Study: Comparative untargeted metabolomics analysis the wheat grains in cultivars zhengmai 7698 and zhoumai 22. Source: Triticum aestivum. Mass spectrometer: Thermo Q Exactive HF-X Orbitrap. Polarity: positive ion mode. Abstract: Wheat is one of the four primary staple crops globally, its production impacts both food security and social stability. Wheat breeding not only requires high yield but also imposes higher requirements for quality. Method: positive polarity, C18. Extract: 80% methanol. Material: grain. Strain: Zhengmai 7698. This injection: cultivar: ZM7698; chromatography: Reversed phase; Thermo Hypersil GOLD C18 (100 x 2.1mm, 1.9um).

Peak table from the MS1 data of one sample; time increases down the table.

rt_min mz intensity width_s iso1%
1.43 297.0970 3.5e6 5 -
1.44 118.0930 1.3e7 7 -
1.44 442.1919 6.8e6 4 -
1.44 188.0919 6.3e6 6 -
1.44 153.0548 5.6e6 217 -
1.44 280.1390 3.8e6 6 -
1.45 277.2122 2.0e7 5 14
1.45 251.0697 1.2e7 5 26
1.45 374.1082 8.5e6 6 -
1.45 784.3076 6.5e6 5 37
1.45 744.2919 5.8e6 5 -
1.45 113.0236 4.9e6 186 -
1.45 262.1286 4.4e6 5 -
1.45 307.0834 4.2e6 12 -
1.46 649.1942 1.5e7 11 29
1.46 118.0958 1.4e7 3 -
1.46 118.0753 1.0e7 5 -
1.46 684.2557 8.2e6 15 -
1.46 146.1176 7.4e6 11 -
1.46 1037.3085 4.1e6 5 47
1.46 707.2210 3.8e6 12 -
1.46 674.2501 3.8e6 9 -
1.46 1026.3715 3.5e6 12 -
1.47 900.2039 8.4e6 12 42
1.47 456.0561 4.1e6 11 -
1.47 322.1066 4.0e6 7 -
1.47 139.0026 4.0e6 5 -
1.47 125.0235 7.7e6 34 -
1.47 785.2189 6.0e6 10 77
1.47 720.1406 4.0e6 15 -
1.47 129.0183 3.9e6 6 -
1.47 542.1420 3.3e6 9 -
1.48 1062.2570 8.3e6 11 53
1.48 1028.3187 4.1e6 13 89
1.48 1036.3055 3.7e6 11 -
1.48 160.1299 3.4e6 6 -
1.49 614.1829 1.4e7 9 47
1.49 851.2640 7.6e6 13 29
1.49 784.2206 7.5e6 10 71
1.49 738.1511 4.8e6 11 -
1.49 1031.3283 4.8e6 12 38
1.49 857.2613 4.5e6 10 63
1.49 947.2924 3.3e6 9 81
1.50 776.2345 1.3e7 9 65
1.50 534.1355 4.0e6 9 41
1.51 695.2083 1.1e7 9 57
1.51 605.1765 9.2e6 11 52
1.51 532.1362 8.8e6 11 -
1.51 533.1554 8.1e6 8 34
1.51 703.1942 7.4e6 10 58
1.51 623.1685 5.6e6 10 56
1.51 354.1081 3.6e6 9 45
1.51 337.0217 3.4e6 15 -
1.52 362.0969 2.4e7 10 29
1.52 558.0878 2.0e7 23 -
1.52 451.1095 1.2e7 11 38
1.52 622.1682 6.9e6 9 54
1.52 435.1347 6.7e6 10 54
1.52 533.1362 6.5e6 11 -
1.52 541.1416 3.7e6 8 47
1.52 438.0458 3.5e6 12 -
1.52 371.0835 3.4e6 11 43
1.53 294.0033 6.6e6 11 -
1.53 277.0009 6.4e6 21 -
1.53 516.1615 4.9e6 11 63
1.53 367.0817 4.6e6 12 -
1.53 445.0487 3.8e6 20 -
1.54 452.1100 9.5e6 11 50
1.54 133.0318 5.8e6 9 -
1.55 150.0584 1.6e7 9 -
1.55 525.1511 5.0e6 10 -
1.55 443.0482 3.8e6 23 -
1.55 233.9823 3.7e6 24 -
1.56 165.0548 2.3e7 9 9
1.56 686.2501 2.1e7 6 33
1.56 524.1967 2.0e7 6 23
1.56 119.0494 1.0e7 8 12
1.56 147.0441 8.7e6 9 -
1.56 427.0761 7.8e6 17 -
1.56 370.0832 6.5e6 12 -
1.56 306.0034 6.3e6 23 -
1.56 264.0767 4.9e6 20 37
1.56 411.0984 4.5e6 13 27
1.56 532.6375 3.6e6 12 -
1.57 272.5671 7.2e6 20 -
1.57 533.6372 3.7e6 12 -
1.58 200.0444 6.6e6 13 18
1.59 191.0390 6.6e6 15 -
1.68 258.0498 4.7e6 12 22
1.68 218.9815 3.9e6 10 -
1.69 157.0109 1.0e7 10 -
1.69 233.9460 5.0e6 9 -
1.70 234.9539 4.0e6 8 -
1.71 305.0844 7.9e6 7 14
1.74 559.0930 7.7e6 21 25
1.75 280.0515 8.9e6 17 21
1.75 281.0518 5.3e6 20 -
1.79 140.0682 1.9e7 35 -
1.87 353.0917 1.2e7 7 27
1.87 684.2560 4.7e6 6 27
1.88 361.0779 6.3e6 6 32
1.90 128.0820 4.4e6 7 -
1.91 203.1393 4.3e6 6 -
1.92 130.0976 5.6e6 8 -
1.93 303.1553 4.2e6 7 -
1.96 123.0555 5.4e6 15 -
1.98 116.9862 7.3e6 33 -
1.99 179.0487 9.6e6 8 -
1.99 330.0732 9.5e6 8 11
2.01 233.0592 8.1e6 8 9
2.01 291.0644 5.0e6 8 -
2.04 143.1180 1.3e7 15 7
2.05 200.1284 4.0e6 10 -
2.10 251.0699 1.1e7 10 10
2.13 150.0585 2.0e7 11 6
2.13 133.0319 6.4e6 14 9
2.19 146.1177 6.7e6 13 9
2.21 256.1294 3.7e6 7 -
2.22 139.0027 1.2e7 11 7
2.22 129.0184 1.1e7 11 -
2.22 292.9596 7.9e6 11 8
2.22 188.0920 4.8e6 11 -
2.23 291.9515 1.3e7 13 -
2.23 210.0611 1.1e7 10 10
2.23 437.9729 6.7e6 8 47
2.23 276.9870 5.8e6 11 -
2.23 143.0340 5.7e6 186 -
2.23 277.9722 5.3e6 13 -
2.23 393.9832 5.0e6 8 14
2.23 111.0080 4.7e6 11 -
2.23 147.0289 4.3e6 11 -
2.23 212.0080 3.7e6 7 14
2.24 126.0916 3.5e6 11 -
2.30 182.1154 9.6e6 14 10
2.31 132.9584 2.2e7 23 -
2.32 150.9689 1.7e7 48 -
2.36 149.9611 2.1e7 4 -
2.37 130.0500 1.9e7 15 6
2.37 170.0814 1.7e7 11 9
2.37 152.0708 5.6e6 11 -
2.40 149.9611 2.3e7 6 -
2.42 205.1338 1.8e7 243 -
2.43 332.1342 1.9e7 9 16
2.43 116.9862 6.7e6 12 -
2.44 113.0349 1.4e7 14 5
2.45 267.0590 6.4e6 10 11
2.49 207.1131 4.4e6 247 -
2.51 149.9611 2.4e7 5 -
2.55 132.9584 2.4e7 6 -
2.55 181.9874 1.9e7 178 3
2.55 167.9718 1.3e7 137 -
2.55 192.0082 8.2e6 146 -
2.55 161.9815 4.8e6 97 -
2.55 241.9542 4.6e6 150 -
2.56 189.9925 2.1e7 153 -
2.56 150.9689 1.9e7 15 3
2.56 307.0834 1.6e7 9 24
2.56 191.9722 9.0e6 91 -
2.56 177.9563 7.2e6 152 -
2.56 205.9879 3.9e6 83 -
2.56 308.8999 3.8e6 21 15
2.56 153.9924 3.7e6 175 -
2.56 208.0032 3.5e6 140 -
2.56 134.9588 3.4e6 187 -
2.57 173.1399 1.1e7 13 8
2.60 136.0619 1.5e7 15 -
2.77 142.0500 4.4e6 21 -
2.78 188.0556 3.6e6 18 -
2.78 210.0376 3.4e6 16 -
2.81 115.0393 4.5e6 33 -
2.85 136.0619 2.1e7 15 -
2.86 183.0848 4.5e6 15 -
2.87 119.0494 5.7e6 16 9
2.88 136.0758 2.1e7 17 8
2.88 165.0548 1.4e7 17 9
2.88 147.0442 4.8e6 17 9
2.97 132.9584 2.0e7 12 -
3.00 149.9611 2.3e7 8 -
3.03 136.0619 2.2e7 12 -
3.12 149.9611 2.3e7 8 -
3.16 136.0618 2.6e7 7 -
3.17 330.1384 3.6e6 16 18
3.25 132.9584 2.0e7 8 -
3.26 149.9611 2.3e7 6 -
3.32 132.9584 1.9e7 5 -
3.40 149.9611 2.4e7 3 -
3.42 133.1054 9.6e6 24 -
3.42 149.0235 3.7e6 217 -
3.47 149.9611 2.4e7 3 -
3.47 132.9584 2.0e7 15 -
3.47 269.1078 1.1e7 21 -
3.47 290.0862 4.0e6 17 -
3.47 144.0656 3.7e6 57 -
3.48 166.0475 5.9e6 52 -
3.49 319.1164 4.8e6 22 -
3.58 149.9611 2.3e7 3 -
3.59 176.9847 8.2e6 143 5
3.63 136.0618 2.0e7 3 -
3.64 149.9611 2.4e7 3 -
3.65 132.9584 2.0e7 3 -
3.66 158.9741 9.0e6 144 5
3.66 130.9792 5.7e6 173 -
3.71 149.9611 2.5e7 6 3
3.71 132.9584 2.1e7 8 -
3.73 123.0443 1.1e7 19 -
3.84 118.0865 2.1e7 6 -
3.87 132.9584 2.1e7 5 -
3.87 136.0619 1.9e7 5 -
3.88 175.9769 6.0e6 134 7
3.88 227.9386 5.7e6 138 -
3.94 132.9584 2.1e7 6 -
3.94 118.0865 2.0e7 6 -
3.96 149.9611 2.4e7 6 -
3.98 136.0618 2.5e7 7 -
3.98 118.9429 1.0e7 153 3
3.98 135.9455 4.4e6 131 -
4.05 252.1093 2.5e7 19 11
4.11 149.9611 2.5e7 7 -
4.11 132.9584 2.1e7 4 -
4.11 152.0568 1.5e7 17 -
4.11 284.0991 5.8e6 15 11
4.19 136.9533 9.8e6 152 -
4.21 132.9584 2.0e7 5 -
4.28 149.9611 2.4e7 3 -
4.29 132.9584 2.0e7 3 -
4.34 149.9611 2.3e7 2 -
4.38 149.9611 2.3e7 4 -
4.41 132.9584 2.0e7 7 -
4.41 144.9976 4.9e6 180 -
4.42 116.9862 6.3e6 111 -
4.44 132.9584 2.1e7 2 -
4.45 123.0442 1.1e7 3 -
4.47 102.9707 3.9e6 201 -
4.50 155.0704 9.0e6 91 -
4.50 116.9862 8.7e6 4 -
4.51 150.9689 1.9e7 124 -
4.52 132.9584 2.3e7 4 -
4.52 159.0133 7.2e6 188 -
4.53 123.0443 1.1e7 43 -
4.53 143.0340 4.1e6 57 -
4.54 160.0758 3.5e6 10 10
4.55 132.9584 2.4e7 2 2
4.55 152.0568 1.7e7 4 -
4.60 191.0004 4.4e6 195 -
4.61 168.0081 3.6e6 29 -
4.62 132.9584 2.4e7 28 -
4.62 290.0861 1.3e7 5 10
4.62 268.1042 6.1e6 5 9
4.66 203.1506 1.6e7 6 9
4.66 104.9638 5.7e6 205 -
4.67 243.0502 5.2e6 5 -
4.67 144.0656 4.2e6 9 -
4.68 619.1848 2.3e7 5 27
4.68 168.0632 1.2e7 7 7
4.68 173.0290 8.3e6 39 -
4.68 166.9851 8.3e6 39 -
4.68 614.2295 5.3e6 5 28
4.68 318.0786 5.2e6 4 28
4.68 128.0708 4.6e6 12 -
4.68 168.9805 3.4e6 38 -
4.69 196.0031 2.1e7 37 -
4.69 191.1181 8.0e6 238 -
4.71 196.1310 6.0e6 11 10
4.72 194.1178 1.6e7 10 13
4.72 127.0731 3.6e6 11 -
4.72 162.0551 3.3e6 7 -
4.73 190.0501 1.3e7 5 10
4.73 811.2476 5.4e6 8 32
4.73 123.0806 5.3e6 11 -
4.73 325.0887 3.7e6 6 -
4.74 228.0843 3.4e6 5 -
4.75 273.0946 3.5e6 18 -
4.76 646.1864 2.7e7 4 50
4.76 140.0468 1.6e7 6 9
4.76 177.0548 1.5e7 5 12
4.76 231.0653 1.3e7 5 14
4.76 249.0758 1.2e7 5 14
4.76 654.1721 1.2e7 4 53
4.76 153.0407 1.2e7 5 5
4.76 189.0547 1.1e7 5 13
4.76 289.0894 1.0e7 5 9
4.76 165.0547 8.9e6 5 11
4.76 141.0546 8.7e6 6 9
4.76 192.0418 7.4e6 5 -
4.76 179.0704 6.5e6 5 -
4.76 356.0188 6.3e6 6 20
4.76 959.2890 6.1e6 4 86
4.76 711.1668 6.0e6 5 37
4.76 109.0287 5.8e6 5 -
4.76 653.6693 4.5e6 4 -
4.76 967.2743 4.0e6 3 76
4.76 638.1977 3.9e6 4 81
4.76 161.0598 3.8e6 5 -
4.76 541.0849 3.5e6 6 -
4.76 137.0598 3.5e6 23 -
4.76 133.0285 3.3e6 4 -
4.77 147.0440 7.0e6 5 -
4.77 275.1101 5.7e6 6 13
4.77 325.1128 5.0e6 5 -
4.77 303.1073 4.3e6 5 -
4.78 429.1369 5.8e6 6 18
4.79 108.0811 3.5e6 15 -
4.79 669.1773 3.4e6 3 35
4.80 674.2500 2.7e7 5 32
4.80 139.0390 1.0e7 6 7
4.80 297.0969 6.5e6 5 15
4.80 482.1867 6.4e6 6 22
4.80 661.1915 5.2e6 4 51
4.80 695.1824 5.2e6 6 34
4.80 710.1344 3.7e6 4 -
4.80 170.0574 3.3e6 5 -
4.80 237.0759 3.3e6 5 -
4.81 437.1629 2.5e7 8 18
4.81 348.0888 1.3e7 5 29
4.81 342.1911 1.2e7 5 21
4.81 287.1101 6.0e6 8 -
4.82 282.1197 5.9e6 6 -
4.82 293.1859 5.3e6 5 17
4.82 125.0391 4.3e6 43 -
4.83 517.1533 7.9e6 14 22
4.83 178.1228 7.4e6 9 14
4.83 449.1629 4.1e6 6 -
4.85 219.1276 1.6e7 5 10
4.86 463.1787 1.3e7 5 19
4.86 592.2352 3.4e6 6 28
4.87 198.0765 3.4e6 6 -
4.87 340.1005 3.4e6 6 -
4.88 140.0682 1.8e7 31 -
4.88 215.1393 4.9e6 9 13
4.89 301.1261 2.4e7 5 13
4.89 118.0865 2.1e7 42 -
4.90 327.0502 5.3e6 5 11
4.90 347.0952 4.1e6 7 -
4.91 319.1002 1.9e7 5 11
4.91 435.2970 1.7e7 5 24
4.91 134.9966 1.2e7 25 -
4.91 284.0856 5.2e6 7 -
4.91 448.1453 4.1e6 5 -
4.92 122.0967 1.2e7 10 9
4.92 136.9896 1.1e7 39 -
4.92 160.0759 4.0e6 6 -
4.92 177.1025 4.0e6 5 -
4.93 120.9794 4.1e6 37 -
4.96 118.9793 2.1e7 46 -
4.96 245.0999 7.7e6 6 11
4.96 271.1155 4.7e6 12 -
4.96 511.1461 4.1e6 10 23
4.97 351.1085 9.0e6 6 14
4.97 322.2128 8.6e6 4 17
4.97 513.1618 7.8e6 6 24
4.97 213.1099 5.0e6 7 -
4.97 391.1213 3.7e6 8 -
4.98 355.1001 1.7e7 5 15
4.98 120.0739 4.2e6 2 -
4.98 120.0749 3.7e6 5 -
4.98 166.0755 3.5e6 3 -
4.99 315.1052 1.3e7 7 14
4.99 515.1378 8.6e6 5 24
4.99 333.1161 4.3e6 12 -
5.00 199.1556 2.0e7 5 10
5.00 103.0547 1.6e7 5 16
5.00 135.0806 9.3e6 5 12
5.00 180.0632 9.0e6 5 -
5.00 192.0633 4.7e6 6 -
5.00 118.0655 4.6e6 6 -
5.00 413.1421 4.4e6 6 16
5.00 210.0504 4.0e6 5 -
5.00 365.1057 3.8e6 18 -
5.01 188.0684 1.7e7 5 9
5.01 131.0493 1.1e7 6 11
5.01 149.0599 9.6e6 6 11
5.01 109.0652 7.2e6 5 -
5.01 793.2352 6.8e6 9 37
5.01 107.0495 5.8e6 8 -
5.01 545.1483 4.4e6 5 24
5.01 119.0733 3.6e6 5 -
5.01 353.0846 3.6e6 5 -
5.02 359.1463 1.2e7 5 19
5.02 367.1126 4.4e6 5 -
5.02 225.0762 3.5e6 5 -
5.03 217.1050 1.4e7 9 8
5.03 328.2233 8.5e6 5 19
5.03 284.1495 7.6e6 5 15
5.03 150.1279 4.5e6 7 -
5.03 287.1104 4.4e6 7 -
5.04 384.1152 7.7e6 5 -
5.04 221.0924 4.9e6 5 -
5.04 451.1791 4.5e6 15 -
5.04 382.1712 4.3e6 6 -
5.05 626.2296 5.5e6 7 32
5.05 324.0787 4.3e6 8 33
5.06 330.1162 1.8e7 5 12
5.06 496.1420 1.3e7 6 22
5.06 308.1342 1.1e7 5 10
5.06 128.0708 4.1e6 7 -
5.07 273.1212 1.6e7 6 15
5.07 202.1077 9.3e6 5 11
5.07 290.0913 8.4e6 5 13
5.07 555.3178 5.9e6 6 34
5.07 693.2218 5.5e6 7 28
